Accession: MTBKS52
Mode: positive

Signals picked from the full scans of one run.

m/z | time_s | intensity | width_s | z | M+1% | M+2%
623.143 | 257 | 5.1e0 | 3 | - | - | -
1242.254 | 258 | 3.1e1 | 3 | - | - | -
102.098 | 258 | 2.7e1 | 6 | - | - | -
186.963 | 258 | 2.2e1 | 7 | - | - | -
142.972 | 258 | 1.1e1 | 5 | - | - | -
139.964 | 258 | 1.1e1 | 5 | - | - | -
110.021 | 259 | 1.3e1 | 10 | - | - | -
115.972 | 259 | 8.1e0 | 4 | - | - | -
568.097 | 259 | 4.1e0 | 3 | - | - | -
611.181 | 259 | 2.0e1 | 6 | - | - | -
140.964 | 259 | 6.1e0 | 4 | - | - | -
338.095 | 260 | 1.3e1 | 5 | - | - | -
156.964 | 260 | 5.1e0 | 2 | - | - | -
114.966 | 260 | 6.1e0 | 6 | - | - | -
111.023 | 261 | 3.5e1 | 18 | - | - | -
128.957 | 261 | 3.8e1 | 10 | - | - | -
112.022 | 261 | 1.6e1 | 5 | - | - | -
159.980 | 261 | 9.1e0 | 6 | - | - | -
815.204 | 262 | 1.2e1 | 3 | - | - | -
611.167 | 262 | 2.0e1 | 4 | - | - | -
427.043 | 263 | 1.5e1 | 2 | - | - | -
197.090 | 263 | 3.6e1 | 3 | - | - | -
209.086 | 263 | 7.1e0 | 2 | - | - | -
652.131 | 264 | 1.4e1 | 3 | - | - | -
121.125 | 264 | 4.1e0 | 7 | - | - | -
841.146 | 265 | 3.1e1 | 3 | - | - | -
520.337 | 265 | 2.4e1 | 3 | - | - | -
559.063 | 265 | 1.8e1 | 3 | - | - | -
810.197 | 265 | 1.1e1 | 3 | - | - | -
156.011 | 266 | 6.1e0 | 4 | - | - | -
111.524 | 266 | 6.1e0 | 7 | - | - | -
115.966 | 267 | 1.4e1 | 3 | - | - | -
143.973 | 267 | 5.3e0 | 4 | - | - | -
248.980 | 268 | 1.2e1 | 3 | - | - | -
184.999 | 268 | 6.1e0 | 4 | - | - | -
144.993 | 268 | 5.1e0 | 3 | - | - | -
611.168 | 269 | 1.8e1 | 2 | - | - | -
201.019 | 270 | 1.5e1 | 6 | - | - | -
111.986 | 270 | 1.4e1 | 3 | - | - | -
100.510 | 271 | 9.1e0 | 4 | - | - | -
